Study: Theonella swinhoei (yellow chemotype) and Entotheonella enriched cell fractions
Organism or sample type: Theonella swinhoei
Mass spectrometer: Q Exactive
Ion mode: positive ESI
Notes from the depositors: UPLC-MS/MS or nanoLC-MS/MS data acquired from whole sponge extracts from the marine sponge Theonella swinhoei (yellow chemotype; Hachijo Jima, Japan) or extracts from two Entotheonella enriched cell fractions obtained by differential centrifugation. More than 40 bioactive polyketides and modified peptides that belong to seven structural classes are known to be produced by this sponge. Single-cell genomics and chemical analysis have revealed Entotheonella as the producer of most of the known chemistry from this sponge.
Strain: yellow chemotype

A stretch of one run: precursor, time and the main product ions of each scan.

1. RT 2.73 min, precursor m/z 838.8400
• (158.9641,189)
• (226.9515,999)
• (362.9261,115)
• (430.9137,41)

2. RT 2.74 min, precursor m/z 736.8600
• (158.9641,382)
• (226.9514,999)
• (294.9388,41)
• (362.9261,156)
• (430.9136,51)

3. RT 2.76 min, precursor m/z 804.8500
• (158.9641,311)
• (226.9515,999)
• (294.9389,60)
• (362.9261,251)
• (430.9136,122)

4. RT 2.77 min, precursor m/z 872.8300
• (158.9641,300)
• (226.9514,999)
• (294.9388,67)
• (362.9261,352)
• (430.9137,210)

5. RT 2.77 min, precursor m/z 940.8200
• (158.9641,278)
• (226.9514,999)
• (294.9388,70)
• (362.9262,424)
• (430.9136,336)
• (498.9015,62)

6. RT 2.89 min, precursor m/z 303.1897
• (74.0971,80)
• (80.9485,326)
• (82.9455,158)
• (95.0108,73)
• (98.9197,47)
• (113.0603,48)
• (127.0612,60)
• (129.9432,57)
• (130.9771,65)
• (143.0557,89)
• (144.0634,719)
• (144.1019,64)
• (154.0840,80)
• (188.0895,386)
• (190.0511,999)
• (200.0538,56)
• (219.1745,51)

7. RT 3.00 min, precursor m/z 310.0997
• (132.1022,835)
• (133.1056,58)
• (135.0151,175)
• (179.0049,999)
• (180.0082,60)

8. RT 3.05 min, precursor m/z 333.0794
• (80.9485,78)
• (96.9221,47)
• (98.9847,190)
• (135.0152,226)
• (149.0232,102)
• (154.0841,68)
• (155.0816,999)
• (156.0856,72)
• (157.0973,354)
• (176.0361,70)
• (179.0048,280)
• (331.2096,61)

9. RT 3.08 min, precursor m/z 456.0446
• (55.9171,42)
• (68.0833,47)
• (80.9484,390)
• (82.9457,71)
• (159.1032,55)
• (160.0605,62)
• (167.9483,73)
• (184.0900,72)
• (193.9874,73)
• (209.9819,108)
• (212.9699,82)
• (215.9679,71)
• (217.0641,56)
• (222.9899,440)
• (226.0148,203)
• (227.9928,645)
• (236.9701,285)
• (237.0055,657)
• (237.9532,89)
• (237.9758,66)
• (253.0009,126)
• (254.0087,999)
• (255.9650,76)
• (280.0116,249)
• (309.0536,65)
• (367.0564,270)

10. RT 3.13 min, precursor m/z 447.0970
• (74.0971,120)
• (80.9485,84)
• (91.0580,90)
• (343.0857,74)
• (345.1019,195)
• (357.1009,999)
• (358.1038,128)
• (359.1132,71)
• (389.0903,258)
• (390.0946,53)
• (403.1059,74)
• (447.0959,349)

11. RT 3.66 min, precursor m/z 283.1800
• (89.0604,999)
• (107.0708,42)
• (133.0862,479)
• (177.1126,54)
• (239.1488,116)

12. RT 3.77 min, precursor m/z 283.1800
• (74.0971,46)
• (89.0604,999)
• (133.0862,466)
• (177.1122,68)
• (239.1490,131)

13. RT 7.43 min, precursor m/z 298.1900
• (87.0447,45)
• (89.0603,999)
• (107.0708,42)
• (133.0861,614)
• (177.1123,120)
• (283.1751,96)

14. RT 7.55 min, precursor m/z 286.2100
• (89.0603,999)
• (90.0636,73)
• (107.0707,45)
• (111.0444,48)
• (133.0861,762)
• (134.0893,81)
• (151.0966,69)
• (157.0859,66)
• (177.1122,105)
• (195.1228,52)
• (239.1488,319)
• (240.1522,55)

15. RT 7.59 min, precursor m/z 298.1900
• (87.0447,44)
• (89.0603,999)
• (107.0707,41)
• (133.0861,606)
• (177.1122,122)
• (283.1751,90)

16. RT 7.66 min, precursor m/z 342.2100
• (87.0447,49)
• (89.0603,999)
• (133.0861,615)
• (177.1122,110)

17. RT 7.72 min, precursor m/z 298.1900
• (89.0603,999)
• (133.0860,605)
• (177.1122,120)
• (283.1748,95)

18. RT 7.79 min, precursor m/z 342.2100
• (89.0603,999)
• (133.0861,645)
• (177.1122,111)

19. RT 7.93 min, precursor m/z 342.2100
• (89.0603,999)
• (133.0860,637)
• (177.1122,111)

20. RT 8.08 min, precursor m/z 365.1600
• (107.0498,47)
• (120.0811,340)
• (167.0928,331)
• (173.0602,41)
• (305.1576,104)
• (363.1624,999)
• (365.1573,510)

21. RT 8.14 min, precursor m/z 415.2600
• (87.0447,41)
• (89.0603,999)
• (90.0635,43)
• (133.0861,631)
• (177.1122,123)

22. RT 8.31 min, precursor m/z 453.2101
• (89.0603,38)
• (301.1412,21)
• (349.1848,18)
• (393.2093,39)
• (413.2658,22)
• (451.2148,380)
• (453.2098,999)

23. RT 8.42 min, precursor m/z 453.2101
• (89.0603,107)
• (393.2095,272)
• (394.2130,74)
• (413.2663,60)
• (451.2144,999)
• (453.2115,378)

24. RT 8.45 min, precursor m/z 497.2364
• (89.0602,56)
• (393.2100,27)
• (495.2408,489)
• (497.2355,999)

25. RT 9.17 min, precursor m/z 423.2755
• (73.0292,116)
• (80.0551,167)
• (87.0447,115)
• (89.0603,999)
• (90.0636,48)
• (102.0680,135)
• (107.0706,45)
• (124.0809,57)
• (133.0861,513)
• (177.1123,105)

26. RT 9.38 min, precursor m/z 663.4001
• (99.0444,47)
• (101.0602,169)
• (102.0685,43)
• (113.0601,44)
• (117.0911,58)
• (131.0704,76)
• (133.0861,999)
• (134.0894,73)
• (145.0859,93)
• (177.1124,121)

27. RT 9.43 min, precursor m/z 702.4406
• (101.0602,124)
• (131.0705,68)
• (133.0860,999)
• (134.0894,60)
• (145.0859,97)
• (177.1122,170)
• (700.3807,47)

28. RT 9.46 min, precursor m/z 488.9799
• (102.0681,161)
• (124.0809,67)
• (131.0705,56)
• (133.0860,999)
• (134.0893,75)
• (145.0860,108)
• (177.1121,201)
• (481.2624,43)

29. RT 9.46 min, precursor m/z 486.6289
• (101.0602,117)
• (102.0680,169)
• (113.0601,44)
• (124.0809,78)
• (131.0705,63)
• (133.0860,999)
• (134.0893,59)
• (139.0754,75)
• (145.0859,111)
• (169.0860,55)
• (177.1122,171)

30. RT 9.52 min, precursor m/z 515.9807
• (113.0601,54)
• (124.0808,72)
• (129.0549,141)
• (131.0705,57)
• (133.0861,999)
• (134.0893,59)
• (145.0859,110)
• (177.1122,204)

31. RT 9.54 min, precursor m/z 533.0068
• (124.0809,72)
• (131.0705,66)
• (133.0861,999)
• (134.0894,61)
• (145.0861,126)
• (177.1123,236)
• (283.1761,43)
• (481.2623,54)
• (525.2899,70)

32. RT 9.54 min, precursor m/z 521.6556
• (113.0600,161)
• (117.0916,44)
• (123.0810,48)
• (124.0810,61)
• (131.0705,57)
• (133.0654,41)
• (133.0861,999)
• (134.0894,67)
• (145.0862,89)
• (151.0756,80)
• (177.1122,223)
• (197.0809,194)
• (239.1493,42)
• (241.1072,821)
• (481.2619,74)
• (519.2830,405)

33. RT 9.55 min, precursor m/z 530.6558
• (113.0602,56)
• (124.0809,78)
• (131.0705,62)
• (133.0861,999)
• (134.0894,61)
• (139.0754,121)
• (140.0788,48)
• (145.0860,116)
• (169.0861,111)
• (177.1122,227)
• (239.1494,46)

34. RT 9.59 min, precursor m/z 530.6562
• (113.0603,75)
• (124.0811,47)
• (131.0706,43)
• (133.0860,999)
• (134.0896,41)
• (139.0754,79)
• (145.0860,117)
• (177.1120,208)

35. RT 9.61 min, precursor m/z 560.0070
• (124.0811,69)
• (129.0548,283)
• (131.0706,61)
• (133.0860,999)
• (134.0894,66)
• (145.0859,120)
• (153.0911,43)
• (177.1122,208)

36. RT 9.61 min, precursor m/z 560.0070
• (124.0811,53)
• (129.0549,324)
• (131.0708,70)
• (133.0861,999)
• (134.0895,68)
• (135.0807,43)
• (145.0862,88)
• (153.0910,42)
• (177.1124,192)

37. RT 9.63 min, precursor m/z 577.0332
• (124.0811,55)
• (131.0706,69)
• (133.0860,999)
• (134.0897,52)
• (145.0861,94)
• (169.0861,56)
• (177.1122,273)
• (481.2615,76)
• (525.2884,73)
• (569.3135,71)
• (575.2637,50)

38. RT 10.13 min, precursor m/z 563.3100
• (89.0603,122)
• (113.0601,85)
• (133.0861,62)
• (419.2274,33)
• (507.2411,540)
• (508.2446,134)
• (509.2460,22)
• (563.3046,999)

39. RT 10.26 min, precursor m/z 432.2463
• (73.0291,45)
• (89.0603,583)
• (105.0445,42)
• (106.0523,999)
• (113.0600,107)
• (133.0860,172)
• (139.0754,51)
• (167.0703,487)
• (168.0736,54)
• (185.0808,124)
• (229.1070,58)
• (273.1326,41)

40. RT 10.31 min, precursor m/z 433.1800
• (89.0603,531)
• (106.0523,999)
• (113.0600,64)
• (133.0861,138)
• (139.0755,52)
• (167.0703,645)
• (168.0738,76)
• (185.0809,94)
• (229.1072,42)
• (433.1833,344)

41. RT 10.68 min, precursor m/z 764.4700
• (113.0602,999)
• (114.0636,69)
• (133.0861,387)
• (153.0911,40)
• (175.1189,44)
• (177.1118,49)
• (181.0859,191)
• (197.0962,42)
• (241.1278,61)
• (762.4030,132)

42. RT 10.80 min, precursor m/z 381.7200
• (107.0860,52)
• (125.0965,80)
• (135.0806,172)
• (153.0912,80)
• (175.1192,172)
• (181.0860,999)
• (182.0894,112)
• (198.1126,158)

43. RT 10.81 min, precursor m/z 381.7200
• (107.0861,58)
• (125.0964,80)
• (135.0807,179)
• (153.0912,90)
• (175.1193,159)
• (181.0861,999)
• (182.0894,113)
• (198.1126,168)

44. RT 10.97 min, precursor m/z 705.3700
• (105.0340,16)
• (113.0602,50)
• (133.0861,57)
• (167.0704,7)
• (173.0600,7)
• (177.1134,8)
• (183.1018,9)
• (227.1284,18)
• (228.1327,8)
• (507.2753,15)
• (525.2903,14)
• (661.3746,6)
• (703.3503,10)
• (705.3671,999)

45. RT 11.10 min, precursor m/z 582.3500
• (89.0603,277)
• (113.0600,143)
• (121.1014,41)
• (133.0860,187)
• (149.0961,88)
• (151.1116,53)
• (177.0909,143)
• (179.1066,104)
• (195.1016,376)
• (196.1050,49)
• (197.1172,286)
• (239.1277,999)
• (240.1310,151)
• (241.1432,385)

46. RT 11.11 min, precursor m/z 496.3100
• (89.0603,339)
• (113.0600,354)
• (121.1015,45)
• (133.0861,190)
• (149.0961,77)
• (151.1118,105)
• (169.1223,59)
• (177.0910,137)
• (179.1067,284)
• (195.1017,460)
• (196.1051,81)
• (197.1173,930)
• (198.1206,122)
• (225.1120,59)
• (239.1278,999)
• (240.1312,203)
• (241.1433,939)
• (242.1467,153)
• (251.0911,52)
• (253.1069,60)

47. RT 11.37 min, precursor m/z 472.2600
• (89.0603,92)
• (133.0862,45)
• (173.0598,999)
• (174.0631,130)
• (217.0860,148)

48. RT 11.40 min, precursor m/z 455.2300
• (89.0603,82)
• (105.0339,60)
• (173.0599,999)
• (174.0631,126)
• (217.0860,136)

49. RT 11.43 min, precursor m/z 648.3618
• (89.0604,130)
• (105.0339,59)
• (133.0862,47)
• (145.0649,42)
• (173.0599,999)
• (174.0632,139)
• (189.0911,50)
• (217.0860,188)

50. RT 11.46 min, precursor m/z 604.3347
• (89.0603,124)
• (105.0338,46)
• (133.0861,46)
• (173.0599,999)
• (174.0631,127)
• (189.0911,43)
• (217.0860,170)

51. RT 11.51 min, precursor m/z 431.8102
• (73.0656,41)
• (87.0447,41)
• (89.0604,999)
• (90.0637,42)
• (113.0602,45)
• (114.0919,50)
• (133.0861,153)
• (210.2218,43)
• (236.2369,46)
• (254.2479,256)
• (255.2518,44)
• (272.2583,419)
• (273.2616,78)
• (286.2378,43)
• (304.2480,121)
• (316.2845,524)
• (317.2878,127)
• (318.2626,101)
• (334.2588,56)
• (342.3007,44)
• (348.2743,125)
• (360.3109,265)
• (361.3141,56)
• (362.2885,77)
• (386.3263,58)
• (404.3368,161)
